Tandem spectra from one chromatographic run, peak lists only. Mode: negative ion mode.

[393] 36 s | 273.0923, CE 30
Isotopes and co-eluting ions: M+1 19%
93.0334;1.00
273.0925;0.45

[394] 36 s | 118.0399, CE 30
91.0293;0.60
100.9249;0.79
118.0386;1.00

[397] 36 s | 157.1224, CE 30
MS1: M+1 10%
89.0131;0.02
93.0527;0.01
98.9380;0.09
113.9251;0.25
114.9326;0.02
116.0240;0.01
130.0400;0.04
157.1225;1.00

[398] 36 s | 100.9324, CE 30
92.1162;0.01
97.4145;0.02
100.9323;1.00

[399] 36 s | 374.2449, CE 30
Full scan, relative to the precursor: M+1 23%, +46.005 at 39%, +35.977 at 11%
374.1331;0.01
374.1555;0.01
374.2447;1.00
374.3316;0.01
374.3597;0.01
374.3858;0.01

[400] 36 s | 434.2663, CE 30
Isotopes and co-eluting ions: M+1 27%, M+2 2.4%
374.2449;1.00

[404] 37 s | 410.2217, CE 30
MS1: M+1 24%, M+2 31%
111.0833;0.10
147.6079;0.10
213.5896;0.65
213.6145;0.24
374.2436;1.00
398.5705;0.12

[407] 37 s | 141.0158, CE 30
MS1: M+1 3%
72.0207;0.62
72.3508;0.54
135.3404;0.73
141.0195;1.00

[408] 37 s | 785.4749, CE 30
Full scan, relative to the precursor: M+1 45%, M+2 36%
223.8666;0.19
273.7948;0.15
304.1581;0.17
304.2527;0.30
337.3378;0.19
355.3314;0.16
355.7289;0.21
374.2453;0.24
410.2227;1.00
462.9004;0.16
680.6324;0.20
770.6927;0.18

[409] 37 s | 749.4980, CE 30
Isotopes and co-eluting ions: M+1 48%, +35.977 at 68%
374.2450;1.00

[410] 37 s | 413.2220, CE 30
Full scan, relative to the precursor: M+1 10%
125.0903;0.50
220.7649;0.89
375.2495;1.00

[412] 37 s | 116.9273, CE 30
73.0281;0.01
99.9246;0.23
116.9273;1.00

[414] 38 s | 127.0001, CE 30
103.3701;0.96
108.1109;1.00
110.0994;0.89

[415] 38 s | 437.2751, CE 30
220.7579;0.04
375.2469;0.29
376.2519;0.29
377.2535;1.00

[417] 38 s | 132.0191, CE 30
77.0132;1.00
91.0288;0.49
105.0443;0.25

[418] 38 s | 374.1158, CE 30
374.1311;0.01
374.1555;0.01
374.2450;1.00
374.3324;0.01
374.3929;0.01

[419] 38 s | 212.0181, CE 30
92.0493;0.24
134.0270;0.06
136.0427;0.22
141.0003;0.35
146.0965;0.42
148.1122;1.00
156.0114;0.22

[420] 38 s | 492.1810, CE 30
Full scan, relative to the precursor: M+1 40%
116.9272;1.00
220.7527;0.05

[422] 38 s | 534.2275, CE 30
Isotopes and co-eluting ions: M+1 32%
100.9326;0.30
115.9195;1.00
158.9405;0.06
158.9746;0.57
251.2595;0.06
304.2350;0.06
387.3533;0.07

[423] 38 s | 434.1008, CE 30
374.2451;1.00

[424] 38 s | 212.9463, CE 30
92.0494;0.13
93.0526;0.16
136.0426;0.11
137.0460;0.07
141.0008;0.10
142.0040;0.22
147.0999;0.40
148.1123;0.08
149.1157;1.00
156.0112;0.08
157.0150;0.13

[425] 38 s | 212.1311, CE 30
92.0494;0.29
134.0269;0.05
136.0428;0.22
141.0005;0.32
146.0966;0.42
148.1122;1.00
156.0118;0.19

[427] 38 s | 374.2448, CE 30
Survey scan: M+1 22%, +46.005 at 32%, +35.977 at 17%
374.1008;0.01
374.2450;1.00
374.3310;0.01
374.3573;0.01

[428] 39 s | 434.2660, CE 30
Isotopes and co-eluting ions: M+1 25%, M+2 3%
374.2451;1.00

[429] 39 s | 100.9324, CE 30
99.9246;0.74
100.9248;0.13
100.9323;1.00
100.9660;0.02

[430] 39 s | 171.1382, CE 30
78.9575;0.01
88.9868;0.01
99.9248;0.01
127.0752;0.01
140.9804;0.01
144.0194;0.02
144.0558;0.01
153.0909;0.01
171.1383;1.00

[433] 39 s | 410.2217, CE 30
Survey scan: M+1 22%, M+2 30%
99.4342;0.10
116.2682;0.10
133.9092;0.11
213.5937;1.00
236.1106;0.10
321.6129;0.11
374.2444;0.22

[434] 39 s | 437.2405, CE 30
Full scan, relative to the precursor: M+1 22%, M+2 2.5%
74.9184;0.46
87.5243;0.55
92.7574;0.42
99.5462;0.45
106.0620;0.42
116.1722;0.42
218.3054;0.96
377.2549;1.00

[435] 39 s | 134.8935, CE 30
99.9240;0.01
111.6621;0.01
121.2051;0.01
134.8936;1.00

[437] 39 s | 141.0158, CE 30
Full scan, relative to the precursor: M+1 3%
78.6638;0.42
87.2552;0.47
93.3986;0.44
95.7867;0.47
141.0194;1.00

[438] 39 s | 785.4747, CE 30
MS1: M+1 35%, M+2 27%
111.8813;0.49
265.2562;0.56
304.2437;1.00
618.9650;0.57

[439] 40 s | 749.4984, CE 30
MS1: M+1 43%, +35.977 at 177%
374.2450;1.00

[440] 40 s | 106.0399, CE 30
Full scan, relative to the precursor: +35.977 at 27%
79.0285;0.03
80.0056;0.03
92.1258;0.03
106.0399;1.00

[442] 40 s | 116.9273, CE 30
90.0084;0.01
99.9246;0.23
116.9272;1.00

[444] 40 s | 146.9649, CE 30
98.6930;1.00
121.2800;0.94

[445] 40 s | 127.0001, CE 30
70.1529;0.94
73.6085;1.00
88.6871;0.95

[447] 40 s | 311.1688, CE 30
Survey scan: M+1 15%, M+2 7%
183.0116;0.05
311.1688;1.00

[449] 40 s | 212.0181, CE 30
92.0493;0.28
136.0426;0.24
141.0004;0.30
146.0964;0.45
148.1122;1.00
156.0115;0.23

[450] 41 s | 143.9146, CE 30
99.9246;1.00
143.9147;0.12

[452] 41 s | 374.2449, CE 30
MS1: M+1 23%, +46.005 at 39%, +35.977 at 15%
374.1310;0.01
374.2450;1.00
374.3309;0.01
374.3565;0.01

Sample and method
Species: Homo sapiens
Mass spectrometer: Thermo Q Exactive HF hybrid Orbitrap
Preparation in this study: Cells extracted with methanol/MTBE; reversed-phase CSH C18 UHPLC with Q Exactive HF Orbitrap, positive and negative ESI; MS-DIAL processing.
Mass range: lowmz
Material: iPSC-derived cardiomyocytes
Method: reversed phase C18, negative mode
Treatment: fatty acid supplementation
Time: 6 days
Genotype: HADHA mutant
Data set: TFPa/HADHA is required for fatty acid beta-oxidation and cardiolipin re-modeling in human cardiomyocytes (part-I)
